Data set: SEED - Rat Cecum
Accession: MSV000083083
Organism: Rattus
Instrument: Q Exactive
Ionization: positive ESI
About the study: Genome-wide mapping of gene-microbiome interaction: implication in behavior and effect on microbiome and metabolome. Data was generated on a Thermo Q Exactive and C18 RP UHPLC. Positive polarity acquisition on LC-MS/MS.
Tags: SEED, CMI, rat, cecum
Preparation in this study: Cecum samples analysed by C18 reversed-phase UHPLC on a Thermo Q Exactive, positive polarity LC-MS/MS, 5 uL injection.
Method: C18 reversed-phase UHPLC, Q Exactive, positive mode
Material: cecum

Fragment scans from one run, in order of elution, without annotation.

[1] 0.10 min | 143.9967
VS > 60 %: [84.9598]
S 25–60 %: [120.0235	122.0191]
M 5–25 %: [97.0078	102.9483	102.9703	121.9661]
W ≤ 5 %: [119.9511	120.9808]

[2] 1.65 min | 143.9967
VS > 60 %: [84.9598]
S 25–60 %: [120.0236	122.0192]
M 5–25 %: [97.0076	102.9703	120.9811	121.9662]
W ≤ 5 %: [78.9973	102.0130]

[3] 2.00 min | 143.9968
VS > 60 %: [84.9597]
S 25–60 %: [120.0235	121.9660	122.0192]
M 5–25 %: [97.0076	102.9700	120.9810]
W ≤ 5 %: [62.9296	78.9973	102.0130]

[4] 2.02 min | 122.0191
VS > 60 %: [122.0191]
S 25–60 %: [97.0075]
M 5–25 %: [62.9294	116.9662]
W ≤ 5 %: [78.9973	79.0179	80.9447	84.9598	88.0230	99.0033	100.0242	103.9552]

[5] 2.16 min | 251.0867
VS > 60 %: [251.0861]
S 25–60 %: [120.0807]
M 5–25 %: [151.1237	190.0519]
W ≤ 5 %: [90.1007	159.8194	161.8057]

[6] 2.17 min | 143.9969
VS > 60 %: [84.9598]
S 25–60 %: [120.0236	121.9661	122.0192]
M 5–25 %: [97.0077	102.0129	102.9703	103.9555]
W ≤ 5 %: [62.9294	72.0810	78.9973	120.9809]

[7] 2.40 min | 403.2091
VS > 60 %: [403.2083]
M 5–25 %: [60.9336	70.0654	72.0810	86.0964	129.1020]

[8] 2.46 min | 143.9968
VS > 60 %: [84.9597	120.0235]
S 25–60 %: [121.9661	122.0191]
M 5–25 %: [62.9294	86.0966	97.0074	102.9702	103.9555	120.9810]
W ≤ 5 %: [60.9581	78.9971	102.0131]

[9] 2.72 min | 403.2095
VS > 60 %: [403.2090]
M 5–25 %: [70.0654	86.0964	91.9118	233.9679	374.9169]

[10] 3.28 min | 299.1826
VS > 60 %: [299.1822]
W ≤ 5 %: [86.0683	107.0487	133.0647	186.9001	188.0733	263.1067	280.2144	281.1165]

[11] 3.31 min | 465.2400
VS > 60 %: [465.2358]
M 5–25 %: [86.0965	144.0818	235.9487	439.9270]

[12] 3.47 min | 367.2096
VS > 60 %: [367.2091]
W ≤ 5 %: [84.9946	149.9482	163.9457	193.8835	200.2010	298.9315	320.8433]

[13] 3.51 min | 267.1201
VS > 60 %: [267.1198]
M 5–25 %: [84.0809	204.1746]
W ≤ 5 %: [184.9257	222.1837]

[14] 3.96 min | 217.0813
VS > 60 %: [157.0258	217.0814]
S 25–60 %: [80.9480]
M 5–25 %: [62.9821	87.9772	158.0291	174.9496]
W ≤ 5 %: [106.9842	128.0333	177.9881]

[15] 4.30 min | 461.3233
VS > 60 %: [461.3248]
S 25–60 %: [389.2509]
M 5–25 %: [127.5556	167.7622]
W ≤ 5 %: [51.6393	53.2494	113.7104	159.6125	388.6450]

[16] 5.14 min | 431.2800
VS > 60 %: [431.2803]
M 5–25 %: [95.0856	256.8947	413.2654]

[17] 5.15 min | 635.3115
VS > 60 %: [349.1428]
S 25–60 %: [224.0592]
M 5–25 %: [331.1326	367.1544]
W ≤ 5 %: [55.9193	286.2543	512.7803	586.4036]

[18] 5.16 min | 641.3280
VS > 60 %: [224.0657	337.1495]
S 25–60 %: [212.0659]
M 5–25 %: [225.0700	315.1665	349.1494]
W ≤ 5 %: [195.1546	289.2182	313.8094	338.1530	341.9184]

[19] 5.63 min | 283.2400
VS > 60 %: [283.2421]
M 5–25 %: [95.0856	109.1003	147.1173	159.1160	173.1319	213.1631]
W ≤ 5 %: [113.9073	116.9130	131.0849]

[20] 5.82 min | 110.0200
VS > 60 %: [87.0041]
M 5–25 %: [67.0545	77.9989	96.0092]
W ≤ 5 %: [69.0450	72.9374	90.9476]

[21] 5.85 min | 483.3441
VS > 60 %: [483.3441]
M 5–25 %: [184.0733]
W ≤ 5 %: [56.2004	104.1067	274.4726]

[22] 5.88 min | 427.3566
VS > 60 %: [119.0857	161.1326	201.1638	219.1747]
S 25–60 %: [81.0700	95.0856	107.0854	109.1011	121.1011	133.1012	145.1008	147.1168	159.1167	175.1478	189.1640	215.1798	233.1903	427.3611]
M 5–25 %: [123.1166	135.1168	149.1327	173.1326]

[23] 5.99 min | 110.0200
VS > 60 %: [87.0041]
M 5–25 %: [67.0545	77.9989	96.0092]
W ≤ 5 %: [69.0450	72.9374	86.0065]

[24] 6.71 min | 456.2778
VS > 60 %: [80.9479	433.2633]
S 25–60 %: [415.2549	451.2756]
M 5–25 %: [60.0081	189.1644	355.4096	374.0213	397.2400	416.2541]
W ≤ 5 %: [63.9884]

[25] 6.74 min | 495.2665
VS > 60 %: [431.2238	449.2339]
S 25–60 %: [413.2160]
M 5–25 %: [298.6987	409.1855	411.1973	432.2271	450.2376	467.2436]
W ≤ 5 %: [104.1068	182.7834	280.7182	336.9700	414.2220]

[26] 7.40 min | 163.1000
VS > 60 %: [113.9635	163.0975]
S 25–60 %: [131.9743]
M 5–25 %: [72.9372	90.9478	100.0242	105.0334]
W ≤ 5 %: [52.9447	82.0141	107.0855	118.0352	121.9570	122.0713	123.0928	136.0861]

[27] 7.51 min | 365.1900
VS > 60 %: [301.1454]
S 25–60 %: [319.1559]
M 5–25 %: [281.1195	299.1307	302.1505	337.1657]
W ≤ 5 %: [85.0473	291.3239	324.1658	350.8714]

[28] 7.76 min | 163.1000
VS > 60 %: [113.9636	163.0977]
S 25–60 %: [72.9373	131.9741]
M 5–25 %: [90.9477	100.0243	122.0717]
W ≤ 5 %: [53.9851	64.0185	71.9407	105.0337	107.0859	121.0761	123.0796]

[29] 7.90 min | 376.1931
VS > 60 %: [335.1664]
M 5–25 %: [333.1505	336.1684]

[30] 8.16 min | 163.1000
VS > 60 %: [113.9636	163.0976]
S 25–60 %: [131.9742]
M 5–25 %: [72.9374	90.9476	105.0334	122.0709]
W ≤ 5 %: [55.9348	60.0718	64.0091	107.0849	112.9664	121.0758	122.0831	123.0786	135.0905	136.0866	140.9720	152.9448]

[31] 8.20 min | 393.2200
VS > 60 %: [329.1767]
S 25–60 %: [347.1878]
M 5–25 %: [307.1357	309.1514	311.1665	327.1615	330.1801]
W ≤ 5 %: [184.2130	371.6524]

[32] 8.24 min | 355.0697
VS > 60 %: [91.0574]
S 25–60 %: [73.0471	95.0159	285.0094	355.0677]
M 5–25 %: [75.0262	77.0056	79.0211	93.0365	117.0729	131.0884	268.9778]
W ≤ 5 %: [61.0108	71.0859	83.0862	108.9957	113.8935	282.0529	313.2936	331.3020]

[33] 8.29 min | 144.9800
VS > 60 %: [121.9661]
M 5–25 %: [62.9294	103.9555]
W ≤ 5 %: [144.9822]

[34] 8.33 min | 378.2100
VS > 60 %: [337.1821	355.1928]
S 25–60 %: [335.1666]
M 5–25 %: [72.9376	338.1870	356.1949]
W ≤ 5 %: [90.9477	140.1132	243.0681	333.1510	336.1711	353.1770	378.2072]

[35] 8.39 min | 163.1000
VS > 60 %: [113.9636	163.0977]
S 25–60 %: [131.9743]
M 5–25 %: [72.9373	90.9477	122.0713]
W ≤ 5 %: [71.9405	82.0289	93.0696	93.9406	95.0854	105.0333	107.0853	121.0754	123.0548	123.0789	135.0922	136.0868	140.0816	140.9720	147.0914	154.9897]

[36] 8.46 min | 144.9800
VS > 60 %: [121.9661]
M 5–25 %: [62.9294	103.9555]
W ≤ 5 %: [144.9820]

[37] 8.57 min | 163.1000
VS > 60 %: [113.9636	163.0976]
S 25–60 %: [131.9743]
M 5–25 %: [72.9373	90.9475	105.0333	122.0710]
W ≤ 5 %: [71.9294	84.0095	107.0853	107.9498	108.9570	112.9663	123.0788	140.9719	147.0908]

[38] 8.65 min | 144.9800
VS > 60 %: [121.9661]
M 5–25 %: [62.9294	103.9555]
W ≤ 5 %: [144.9821]

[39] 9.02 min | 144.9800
VS > 60 %: [121.9661]
M 5–25 %: [62.9294	103.9555	144.9823]
W ≤ 5 %: [120.9652]

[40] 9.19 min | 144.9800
VS > 60 %: [121.9661]
M 5–25 %: [62.9294	103.9555]
W ≤ 5 %: [120.9649	144.9819]

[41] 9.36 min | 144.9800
VS > 60 %: [121.9661]
M 5–25 %: [62.9294	103.9555	144.9821]
W ≤ 5 %: [120.9649]

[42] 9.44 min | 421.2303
VS > 60 %: [253.0425]
S 25–60 %: [57.0703	309.1040]
M 5–25 %: [365.1665]
W ≤ 5 %: [66.0792	75.9678	79.0378	126.9910	149.9034	174.0309	210.7908	216.1113	242.9345	254.0466]

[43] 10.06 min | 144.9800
VS > 60 %: [121.9661]
M 5–25 %: [62.9294	103.9555]
W ≤ 5 %: [144.9820]

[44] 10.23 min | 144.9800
VS > 60 %: [121.9661]
M 5–25 %: [62.9294	103.9555]
W ≤ 5 %: [144.9822]

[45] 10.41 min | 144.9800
VS > 60 %: [121.9661]
M 5–25 %: [62.9294	103.9555]
W ≤ 5 %: [144.9820]

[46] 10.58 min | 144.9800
VS > 60 %: [121.9660]
M 5–25 %: [62.9294	103.9555]
W ≤ 5 %: [144.9817]

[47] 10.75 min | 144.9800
VS > 60 %: [121.9661]
M 5–25 %: [62.9295	103.9555]
W ≤ 5 %: [144.9824]

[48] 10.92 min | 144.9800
VS > 60 %: [121.9661]
M 5–25 %: [62.9294	103.9554	144.9819]

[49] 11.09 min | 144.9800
VS > 60 %: [121.9661]
M 5–25 %: [62.9294	103.9555]
W ≤ 5 %: [144.9827]

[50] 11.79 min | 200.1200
VS > 60 %: [90.9766	200.1189]
M 5–25 %: [64.9778	159.0921	160.0999	161.0952	182.0478]
W ≤ 5 %: [74.0968	79.0620	100.0757	107.0527	117.9601	135.9707	160.0875	173.1092]

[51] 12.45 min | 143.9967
VS > 60 %: [84.9598	122.0192]
S 25–60 %: [120.0234	121.9661]
M 5–25 %: [97.0076	102.9702	120.9808]
W ≤ 5 %: [62.9295	78.9973	83.9298	102.0131	102.9482	103.9554	120.9653	126.9552]
